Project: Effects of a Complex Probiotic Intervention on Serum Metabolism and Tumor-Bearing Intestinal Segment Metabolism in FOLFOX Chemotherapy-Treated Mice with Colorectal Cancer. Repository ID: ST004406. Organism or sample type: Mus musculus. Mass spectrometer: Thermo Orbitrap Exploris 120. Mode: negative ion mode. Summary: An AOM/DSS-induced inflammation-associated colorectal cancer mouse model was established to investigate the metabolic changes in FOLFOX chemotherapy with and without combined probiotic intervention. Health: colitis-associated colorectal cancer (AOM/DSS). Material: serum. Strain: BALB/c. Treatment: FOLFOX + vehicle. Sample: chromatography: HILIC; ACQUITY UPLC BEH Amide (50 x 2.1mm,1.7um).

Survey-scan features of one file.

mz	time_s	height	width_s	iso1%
795.492	101	4.2e6	5	39
204.065	101	3.8e6	3	-
751.549	101	3.6e6	5	61
180.999	101	3.3e6	7	7
811.465	101	3.2e6	4	54
791.579	101	3.0e6	3	-
761.534	101	2.6e6	2	67
74.024	101	2.3e6	3	-
737.534	102	2.3e8	7	44
103.039	102	5.8e7	4	6
199.037	102	4.0e7	4	6
735.518	102	1.7e7	7	48
81.948	102	1.1e7	5	-
395.098	102	6.0e6	3	14
129.019	102	3.9e6	3	-
792.583	102	3.4e6	5	79
82.170	102	2.9e6	7	-
283.190	102	2.4e6	4	18
250.107	102	2.4e6	3	-
134.894	102	2.3e6	5	-
764.552	102	1.9e7	7	-
223.081	102	8.3e6	4	9
263.058	102	8.3e6	3	12
242.995	102	3.0e6	3	8
285.205	102	2.9e6	5	20
298.068	102	2.8e6	14	13
789.608	103	1.0e7	5	48
687.537	103	6.1e6	7	43
723.518	103	5.7e6	8	-
805.603	103	3.5e6	6	46
283.985	103	2.9e6	3	12
787.593	103	2.9e6	4	47
84.731	104	2.8e6	3	-
178.050	104	5.9e7	3	10
180.033	104	3.0e6	3	-
761.578	105	1.6e8	5	46
183.081	105	3.8e7	3	10
759.562	105	1.3e7	5	47
84.620	105	7.4e6	4	-
880.613	105	6.1e6	3	51
